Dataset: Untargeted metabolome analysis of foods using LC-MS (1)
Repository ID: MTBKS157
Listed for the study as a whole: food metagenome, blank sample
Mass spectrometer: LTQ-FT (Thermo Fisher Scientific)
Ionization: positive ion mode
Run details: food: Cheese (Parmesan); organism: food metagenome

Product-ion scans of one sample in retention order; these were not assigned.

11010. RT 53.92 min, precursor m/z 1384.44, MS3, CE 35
#MZ	Int.
381.183	297
440.394	287
750.842	999
861.210	111
1050.792	317
1173.632	823
1250.386	496
1263.335	777
1267.987	194
1331.238	145
1366.564	573

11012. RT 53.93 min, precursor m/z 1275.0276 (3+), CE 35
#MZ	Int.
1032.644	180
1057.585	695
1058.573	353
1226.029	163
1383.880	345
1384.591	825
1676.020	170
1734.859	239
1735.893	328
1929.091	165
1958.760	245
1972.189	999
1976.946	230
1982.342	716
1985.674	245
1986.818	163
1992.600	351
1997.635	208

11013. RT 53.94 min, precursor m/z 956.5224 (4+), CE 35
#MZ	Int.
868.291	545
919.440	412
923.037	533
1894.932	201
1913.347	343
1952.457	269
1954.938	201
1957.265	501
1960.501	262
1970.165	601
1974.446	259
1982.991	999
1984.652	314
1986.105	336
1988.904	226
1989.542	425
1993.280	386
1998.033	483

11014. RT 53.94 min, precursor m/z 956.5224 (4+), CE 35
#MZ	Int.
1898.885	417
1912.245	182
1931.367	752
1936.007	284
1951.762	280
1963.863	171
1964.560	717
1969.165	229
1971.103	999
1974.342	188
1976.745	737
1980.500	227
1981.575	196
1988.695	168
1990.029	590
1993.930	279
1998.094	367
1999.834	398

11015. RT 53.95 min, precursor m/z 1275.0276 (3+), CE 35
#MZ	Int.
1880.951	76
1897.237	145
1915.114	79
1921.133	548
1929.984	999
1952.474	149
1956.904	80
1958.203	94
1977.392	255
1980.702	90
1984.740	129
1990.627	210
1992.421	75
1994.372	411
1995.620	209
1998.091	270
1998.805	90
1999.536	421

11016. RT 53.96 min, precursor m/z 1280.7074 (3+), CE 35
#MZ	Int.
1848.501	117
1913.731	132
1915.025	246
1916.885	152
1946.059	570
1964.999	905
1970.676	306
1975.390	283
1976.214	177
1980.941	145
1982.365	345
1983.082	294
1987.586	999
1988.846	124
1991.037	235
1991.691	350
1994.155	405
1997.860	793

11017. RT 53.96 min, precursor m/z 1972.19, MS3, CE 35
#MZ	Int.
1847.674	114
1870.807	118
1894.316	143
1895.527	105
1898.390	106
1903.518	334
1927.361	211
1928.186	484
1937.597	106
1938.418	128
1949.238	307
1955.137	999
1957.861	130
1959.080	303
1960.725	386
1963.615	460
1964.313	223
1969.468	288

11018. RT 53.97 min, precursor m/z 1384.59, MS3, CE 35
#MZ	Int.
520.656	412
663.636	395
676.561	223
864.010	174
1014.930	312
1028.719	480
1033.622	449
1076.243	999
1138.461	450
1139.870	691
1162.828	459
1229.002	324
1358.138	817

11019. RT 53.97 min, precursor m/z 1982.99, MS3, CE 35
#MZ	Int.
1801.863	251
1888.311	143
1935.181	235
1946.179	182
1947.942	151
1949.515	418
1950.511	306
1953.399	176
1956.988	999
1958.884	331
1968.683	288
1969.397	163
1972.443	916
1973.443	243
1974.643	431
1976.751	540
1977.799	503
1980.375	847

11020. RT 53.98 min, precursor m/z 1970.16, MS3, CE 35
#MZ	Int.
679.101	165
1716.773	155
1834.402	304
1856.250	117
1858.416	253
1873.329	244
1897.680	999
1916.910	111
1917.598	482
1933.121	107
1937.151	919
1944.809	456
1947.828	356
1950.413	122
1952.089	334
1960.662	100
1961.754	117
1966.675	221

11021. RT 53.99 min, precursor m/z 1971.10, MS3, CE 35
#MZ	Int.
1826.663	33
1862.563	96
1882.290	45
1906.384	117
1916.684	999
1918.634	64
1924.884	57
1934.894	92
1935.654	248
1936.300	73
1946.536	53
1948.511	74
1950.446	324
1954.761	61
1959.779	267
1966.719	534
1967.552	220
1968.947	121

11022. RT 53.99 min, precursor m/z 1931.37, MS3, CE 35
#MZ	Int.
895.710	98
1810.905	112
1821.068	140
1829.506	275
1834.600	78
1847.981	999
1857.009	152
1869.619	79
1870.636	88
1872.606	80
1875.501	162
1881.723	170
1899.728	98
1902.224	371
1905.433	299
1906.190	164
1912.494	766
1922.534	971

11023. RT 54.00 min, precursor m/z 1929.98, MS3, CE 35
#MZ	Int.
1529.785	54
1617.163	40
1801.982	34
1808.357	70
1817.791	39
1867.953	999
1879.584	63
1885.531	34
1892.309	281
1902.012	72
1905.589	93
1916.520	31
1921.529	70
1923.269	38
1925.198	102
1926.784	56

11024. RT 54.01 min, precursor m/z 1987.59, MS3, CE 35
#MZ	Int.
1922.644	60
1924.189	64
1928.437	75
1932.677	254
1935.851	107
1947.823	158
1950.737	105
1955.169	677
1956.784	165
1966.076	62
1967.609	233
1968.402	692
1970.772	999
1974.340	125
1975.302	76
1979.829	486
1982.515	278
1984.992	590

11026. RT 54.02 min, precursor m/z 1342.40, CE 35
#MZ	Int.
510.477	97
529.378	106
964.762	102
1021.872	249
1178.163	775
1183.149	320
1199.735	198
1245.754	644
1246.363	130
1260.944	409
1278.393	214
1298.901	70
1317.108	999
1326.177	398

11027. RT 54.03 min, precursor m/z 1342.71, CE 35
#MZ	Int.
662.684	220
741.433	260
880.593	235
1026.830	157
1071.848	298
1110.648	156
1130.584	476
1179.285	538
1184.261	296
1201.924	282
1203.284	439
1245.641	999
1254.536	320
1290.570	889
1299.004	548
1309.494	218
1323.653	721
1324.929	694

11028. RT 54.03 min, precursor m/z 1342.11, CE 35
#MZ	Int.
765.086	91
803.547	208
847.400	999
974.034	416
1063.562	324
1116.874	133
1157.826	759
1218.924	609
1219.654	731
1227.281	425
1245.763	862
1259.099	159
1278.101	483
1314.070	647
1324.985	843

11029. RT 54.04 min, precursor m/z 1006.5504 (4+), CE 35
#MZ	Int.
1098.853	139
1138.258	218
1169.538	155
1180.699	152
1846.632	439
1922.065	261
1930.668	608
1946.534	390
1963.578	234
1972.737	751
1973.524	999
1974.818	248
1983.479	121
1984.714	952
1990.450	150
1991.704	761
1992.638	138
1993.413	169

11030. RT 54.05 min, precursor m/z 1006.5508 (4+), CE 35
#MZ	Int.
977.452	203
1159.332	352
1811.360	581
1878.122	276
1908.286	472
1922.874	515
1939.280	254
1946.897	207
1954.173	210
1966.609	999
1971.566	859
1977.042	484
1982.192	299
1985.640	798
1986.610	811
1988.653	338
1992.090	365
1998.306	868

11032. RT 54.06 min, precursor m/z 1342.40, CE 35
#MZ	Int.
447.764	939
492.222	551
639.774	882
821.303	401
879.648	360
989.894	777
1013.785	777
1033.830	317
1077.679	380
1099.814	292
1116.900	702
1117.842	462
1118.691	999
1178.872	273
1227.843	402
1245.464	980
1298.750	714
1324.872	892

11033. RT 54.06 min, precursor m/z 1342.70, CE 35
#MZ	Int.
734.692	375
926.685	617
948.676	255
1099.849	348
1172.491	339
1220.826	368
1227.729	518
1228.575	193
1239.726	235
1243.825	286
1245.924	999
1273.140	371
1298.122	771
1299.040	695
1307.608	159
1314.823	360
1320.390	210
1325.012	666

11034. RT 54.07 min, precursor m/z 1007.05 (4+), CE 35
#MZ	Int.
1879.536	35
1916.406	60
1918.104	32
1921.990	34
1936.126	51
1943.879	59
1956.780	66
1979.701	41
1985.145	452
1987.908	162
1992.135	105
1995.289	34
1997.105	999
1998.825	44

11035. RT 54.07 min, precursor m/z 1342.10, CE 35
#MZ	Int.
591.219	364
626.385	639
630.536	153
747.371	188
748.479	388
974.453	999
1097.478	569
1243.985	360
1270.774	180
1297.957	457
1299.214	322
1319.339	71

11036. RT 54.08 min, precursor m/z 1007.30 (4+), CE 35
#MZ	Int.
1904.808	30
1952.988	275
1961.212	182
1964.642	33
1971.460	31
1973.944	138
1974.987	33
1976.585	232
1980.184	999
1983.953	67
1998.944	83

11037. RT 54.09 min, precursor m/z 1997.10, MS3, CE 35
#MZ	Int.
1802.441	50
1838.601	46
1925.598	50
1934.595	89
1938.523	66
1946.280	69
1950.770	185
1952.218	50
1958.172	209
1959.151	67
1963.231	999
1967.015	94
1973.030	188
1973.707	340
1979.056	86
1980.407	97
1990.763	46
1995.325	90

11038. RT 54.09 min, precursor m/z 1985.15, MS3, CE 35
#MZ	Int.
1745.200	167
1913.712	101
1926.693	164
1930.688	95
1931.562	255
1939.652	648
1944.645	176
1948.915	138
1951.125	246
1953.544	138
1956.694	249
1961.000	332
1964.678	104
1966.928	128
1969.027	107
1970.494	999
1971.310	329
1976.145	115

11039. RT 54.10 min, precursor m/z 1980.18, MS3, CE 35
#MZ	Int.
1878.625	61
1884.135	135
1895.512	91
1906.300	176
1912.177	74
1914.359	405
1918.303	93
1920.263	80
1948.683	369
1953.948	149
1958.938	449
1959.764	182
1961.133	99
1966.524	90
1970.105	101
1973.198	91
1976.296	77
1978.083	999

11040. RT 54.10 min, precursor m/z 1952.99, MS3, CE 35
#MZ	Int.
1757.138	126
1836.465	155
1841.862	104
1861.130	252
1866.054	66
1870.585	399
1892.103	81
1896.175	60
1911.194	85
1912.241	61
1923.608	507
1926.127	999
1936.549	63
1940.319	85
1942.282	210
1942.911	81
1947.084	598
1949.321	199

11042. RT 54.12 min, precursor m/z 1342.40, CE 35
#MZ	Int.
1045.267	64
1050.748	346
1057.559	987
1068.079	457
1092.643	162
1156.804	150
1210.543	337
1291.922	999
1292.647	145
1294.262	666
1307.958	871
1314.949	97
1318.899	183
1327.400	358

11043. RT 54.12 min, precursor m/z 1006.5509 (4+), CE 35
#MZ	Int.
1898.714	239
1924.187	143
1936.022	262
1952.270	138
1953.134	111
1960.141	108
1962.362	829
1966.265	106
1971.952	85
1976.944	197
1978.794	99
1980.131	110
1982.298	769
1985.337	122
1992.586	546
1994.788	842
1998.762	773
1999.524	999
